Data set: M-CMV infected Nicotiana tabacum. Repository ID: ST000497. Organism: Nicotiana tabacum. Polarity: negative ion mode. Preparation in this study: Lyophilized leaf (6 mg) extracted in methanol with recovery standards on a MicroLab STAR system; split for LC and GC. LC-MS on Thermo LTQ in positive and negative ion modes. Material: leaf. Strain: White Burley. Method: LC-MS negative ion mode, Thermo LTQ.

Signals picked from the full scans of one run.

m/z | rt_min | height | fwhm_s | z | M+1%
781.6 | 6.21 | 1.5e3 | 9 | 1 | 57
336.5 | 6.21 | 1.4e3 | 6 | - | -
809.6 | 6.21 | 1.4e3 | 3 | - | -
909.3 | 6.21 | 1.2e3 | 5 | - | -
930.5 | 6.21 | 1.2e3 | 4 | - | -
901.7 | 6.21 | 1.0e3 | 6 | - | -
889.9 | 6.21 | 1.0e3 | 3 | - | -
240.2 | 6.21 | 6.3e2 | 3 | - | -
888.2 | 6.22 | 4.1e3 | 3 | - | -
941.5 | 6.22 | 3.2e3 | 5 | - | -
748.7 | 6.22 | 2.5e3 | 6 | - | -
390.2 | 6.22 | 2.5e3 | 3 | - | -
153.2 | 6.22 | 2.0e3 | 2 | - | -
397.3 | 6.22 | 2.0e3 | 3 | - | -
326.6 | 6.22 | 1.6e3 | 4 | - | -
162.2 | 6.22 | 1.5e3 | 4 | - | -
415.1 | 6.22 | 1.4e3 | 8 | - | -
740.6 | 6.22 | 1.4e3 | 5 | - | -
686.8 | 6.22 | 1.3e3 | 6 | - | -
365.3 | 6.22 | 1.2e3 | 2 | - | -
594.7 | 6.22 | 1.1e3 | 5 | - | -
903.6 | 6.22 | 9.8e2 | 3 | - | -
961.1 | 6.22 | 6.4e2 | 4 | - | -
642.9 | 6.22 | 4.3e3 | 3 | 1 | 42
182.2 | 6.22 | 3.0e3 | 2 | - | -
867.5 | 6.22 | 2.0e3 | 5 | - | -
653.6 | 6.22 | 1.8e3 | 3 | - | -
349.4 | 6.22 | 1.7e3 | 3 | - | -
625.7 | 6.22 | 1.5e3 | 5 | - | -
429.2 | 6.22 | 1.2e3 | 3 | - | -
956.5 | 6.22 | 1.1e3 | 4 | - | -
764.7 | 6.22 | 9.7e2 | 4 | - | -
756.7 | 6.22 | 9.4e2 | 3 | - | -
878.5 | 6.22 | 9.0e2 | 5 | - | -
966.5 | 6.22 | 8.5e2 | 4 | - | -
891.4 | 6.23 | 4.1e3 | 9 | 1 | 47
714.6 | 6.23 | 3.3e3 | 4 | 1 | 57
90.1 | 6.23 | 2.8e3 | 10 | - | -
180.1 | 6.23 | 2.1e3 | 18 | - | -
923.3 | 6.23 | 1.6e3 | 3 | - | -
700.9 | 6.23 | 1.5e3 | 3 | - | -
114.1 | 6.23 | 1.5e3 | 28 | - | -
728.6 | 6.23 | 1.4e3 | 4 | - | -
744.8 | 6.23 | 1.4e3 | 7 | - | -
798.8 | 6.23 | 1.4e3 | 7 | 1 | 43
850.3 | 6.23 | 1.4e3 | 5 | - | -
864.3 | 6.23 | 1.2e3 | 9 | - | -
983.8 | 6.23 | 1.1e3 | 6 | - | -
726.7 | 6.23 | 1.0e3 | 2 | - | -
800.5 | 6.23 | 1.0e3 | 4 | - | -
397.5 | 6.23 | 9.8e2 | 4 | - | -
691.6 | 6.23 | 7.4e2 | 3 | - | -
567.4 | 6.23 | 6.2e2 | 2 | - | -
965.4 | 6.23 | 5.8e2 | 4 | - | -
501.5 | 6.23 | 5.2e2 | 6 | - | -
843.8 | 6.24 | 3.9e3 | 4 | 1 | 58
637.6 | 6.24 | 3.0e3 | 9 | - | -
942.5 | 6.24 | 2.8e3 | 3 | - | -
754.5 | 6.24 | 2.0e3 | 6 | - | -
391.1 | 6.24 | 1.6e3 | 3 | - | -
729.7 | 6.24 | 1.6e3 | 4 | - | -
399.5 | 6.24 | 1.5e3 | 4 | - | -
808.8 | 6.24 | 1.2e3 | 4 | - | -
394.2 | 6.24 | 1.1e3 | 6 | - | -
824.7 | 6.24 | 1.1e3 | 5 | - | -
462.5 | 6.24 | 1.1e3 | 3 | - | -
768.7 | 6.24 | 1.0e3 | 4 | - | -
270.3 | 6.24 | 1.0e3 | 5 | - | -
902.7 | 6.24 | 9.6e2 | 3 | - | -
989.1 | 6.24 | 9.0e2 | 5 | - | -
783.7 | 6.24 | 8.9e2 | 6 | - | -
949.3 | 6.24 | 8.6e2 | 2 | - | -
628.6 | 6.24 | 8.2e2 | 5 | - | -
203.0 | 6.24 | 5.9e2 | 15 | - | -
583.3 | 6.24 | 5.9e2 | 4 | - | -
479.4 | 6.24 | 5.7e2 | 6 | - | -
395.4 | 6.24 | 5.4e2 | 4 | - | -
595.1 | 6.25 | 1.9e3 | 3 | - | -
723.7 | 6.25 | 1.6e3 | 2 | - | -
639.7 | 6.25 | 1.3e3 | 3 | - | -
983.3 | 6.25 | 1.0e3 | 2 | - | -
649.6 | 6.25 | 7.0e2 | 6 | - | -
947.0 | 6.25 | 6.2e2 | 5 | - | -
706.8 | 6.25 | 6.1e2 | 3 | - | -
963.6 | 6.25 | 5.4e2 | 3 | - | -
957.4 | 6.25 | 1.4e3 | 4 | - | -
172.2 | 6.25 | 1.4e3 | 22 | - | -
954.2 | 6.25 | 8.7e2 | 3 | - | -
977.9 | 6.25 | 7.4e2 | 4 | - | -
968.4 | 6.25 | 7.2e2 | 1 | - | -
243.0 | 6.26 | 3.0e3 | 9 | 1 | 20
175.1 | 6.26 | 1.6e3 | 7 | - | -
271.2 | 6.26 | 8.0e2 | 11 | - | -
228.9 | 6.27 | 3.8e3 | 10 | - | -
934.7 | 6.27 | 7.9e2 | 2 | - | -
491.5 | 6.27 | 7.0e2 | 6 | - | -
309.4 | 6.27 | 6.9e2 | 3 | - | -
684.0 | 6.27 | 5.1e2 | 3 | - | -
317.5 | 6.28 | 1.9e3 | 9 | - | -
402.1 | 6.28 | 6.2e2 | 5 | - | -
264.8 | 6.29 | 1.6e3 | 10 | - | -
378.7 | 6.29 | 8.1e2 | 6 | - | -
437.0 | 6.29 | 6.2e2 | 9 | - | -
313.1 | 6.29 | 6.2e2 | 4 | - | -
456.0 | 6.29 | 6.1e2 | 4 | - | -
454.6 | 6.29 | 5.6e2 | 4 | - | -
992.9 | 6.29 | 5.2e2 | 3 | - | -
389.8 | 6.29 | 5.1e2 | 4 | - | -
384.9 | 6.29 | 4.8e2 | 8 | - | -
272.9 | 6.29 | 1.1e3 | 9 | - | -
286.8 | 6.29 | 1.1e3 | 8 | - | -
484.8 | 6.29 | 1.0e3 | 6 | 1 | 38
220.2 | 6.29 | 8.6e2 | 6 | - | -
209.1 | 6.29 | 7.3e2 | 21 | - | -
498.7 | 6.29 | 5.3e2 | 4 | - | -
400.9 | 6.30 | 3.2e3 | 6 | - | -
356.8 | 6.30 | 2.3e3 | 6 | 1 | 20
335.0 | 6.30 | 1.2e3 | 6 | - | -
672.5 | 6.30 | 7.5e2 | 4 | - | -
362.7 | 6.30 | 7.1e2 | 5 | - | -
416.9 | 6.30 | 7.1e2 | 3 | - | -
215.1 | 6.30 | 6.3e2 | 17 | - | -
264.4 | 6.31 | 1.4e3 | 5 | - | -
961.4 | 6.31 | 7.9e2 | 5 | - | -
484.1 | 6.31 | 7.3e2 | 3 | - | -
432.9 | 6.31 | 6.4e2 | 6 | - | -
221.0 | 6.32 | 1.2e3 | 10 | - | -
200.1 | 6.32 | 8.6e2 | 24 | - | -
400.0 | 6.32 | 7.6e2 | 4 | - | -
378.2 | 6.32 | 6.3e2 | 7 | - | -
500.8 | 6.32 | 5.2e2 | 4 | - | -
252.1 | 6.32 | 4.9e2 | 5 | - | -
367.8 | 6.32 | 4.9e2 | 3 | - | -
364.8 | 6.33 | 7.0e2 | 7 | 1 | 36
386.0 | 6.33 | 6.2e2 | 5 | - | -
463.0 | 6.33 | 6.1e2 | 3 | - | -
374.8 | 6.33 | 5.9e2 | 5 | - | -
468.3 | 6.33 | 5.7e2 | 3 | - | -
258.8 | 6.33 | 5.3e2 | 11 | - | -
301.1 | 6.33 | 5.2e2 | 14 | - | -
206.2 | 6.34 | 1.0e3 | 8 | - | -
367.0 | 6.34 | 6.1e2 | 7 | - | -
325.7 | 6.34 | 4.9e2 | 5 | - | -
250.9 | 6.34 | 2.3e3 | 10 | - | -
239.0 | 6.34 | 7.4e2 | 29 | - | -
402.8 | 6.34 | 5.3e2 | 4 | - | -
208.1 | 6.34 | 4.9e2 | 27 | - | -
254.4 | 6.35 | 3.1e3 | 5 | - | -
257.2 | 6.35 | 5.4e2 | 8 | - | -
394.9 | 6.36 | 7.6e2 | 6 | - | -
212.1 | 6.36 | 7.5e2 | 23 | - | -
428.8 | 6.36 | 5.7e2 | 7 | - | -
326.9 | 6.37 | 7.9e2 | 5 | - | -
104.1 | 6.38 | 2.3e3 | 32 | - | -
386.7 | 6.38 | 6.3e2 | 10 | - | -
110.1 | 6.38 | 5.4e2 | 14 | - | -
314.9 | 6.39 | 9.2e2 | 25 | - | -
170.1 | 6.39 | 1.4e3 | 20 | - | -
118.1 | 6.39 | 1.1e3 | 26 | - | -
312.7 | 6.39 | 6.6e2 | 4 | - | -
308.7 | 6.39 | 5.4e2 | 4 | - | -
144.2 | 6.40 | 2.5e3 | 13 | - | -
178.3 | 6.40 | 1.5e3 | 3 | - | -
128.1 | 6.40 | 1.3e3 | 30 | - | -
244.9 | 6.40 | 6.7e2 | 30 | - | -
240.1 | 6.40 | 5.8e2 | 7 | - | -
272.3 | 6.40 | 5.6e2 | 5 | - | -
410.9 | 6.40 | 5.4e2 | 10 | - | -
247.0 | 6.41 | 5.3e2 | 18 | - | -
210.1 | 6.41 | 5.2e2 | 29 | - | -
287.1 | 6.41 | 5.1e2 | 5 | - | -
176.1 | 6.41 | 4.9e2 | 29 | - | -
456.7 | 6.42 | 5.7e2 | 9 | - | -
280.3 | 6.42 | 5.3e2 | 8 | - | -
267.0 | 6.45 | 7.0e2 | 15 | - | -
350.7 | 6.45 | 6.1e2 | 11 | - | -
316.8 | 6.45 | 5.4e2 | 11 | - | -
372.3 | 6.47 | 7.8e2 | 3 | - | -
206.8 | 6.48 | 1.4e3 | 9 | - | -
160.2 | 6.48 | 1.2e3 | 6 | - | -
236.1 | 6.48 | 7.7e2 | 9 | - | -
222.1 | 6.51 | 7.4e2 | 4 | - | -
258.8 | 6.51 | 6.3e2 | 10 | - | -
178.2 | 6.58 | 1.0e3 | 9 | - | -
82.5 | 6.59 | 8.5e2 | 6 | - | -
236.7 | 6.60 | 1.6e3 | 13 | - | -
192.8 | 6.62 | 1.6e3 | 26 | - | -
206.2 | 6.62 | 5.8e2 | 12 | - | -
222.1 | 6.65 | 5.8e2 | 5 | - | -
90.3 | 6.66 | 2.8e3 | 5 | - | -
86.3 | 6.66 | 1.4e3 | 26 | - | -
192.2 | 6.69 | 8.0e2 | 23 | - | -
96.2 | 6.72 | 1.9e3 | 18 | - | -
236.8 | 6.72 | 1.3e3 | 13 | - | -
178.3 | 6.85 | 1.3e3 | 13 | - | -
111.1 | 6.94 | 9.1e2 | 12 | - | -
222.0 | 6.97 | 7.0e2 | 7 | - | -
317.3 | 6.99 | 5.7e2 | 7 | - | -
96.1 | 7.27 | 1.1e3 | 4 | - | -
222.1 | 7.39 | 7.1e2 | 5 | - | -
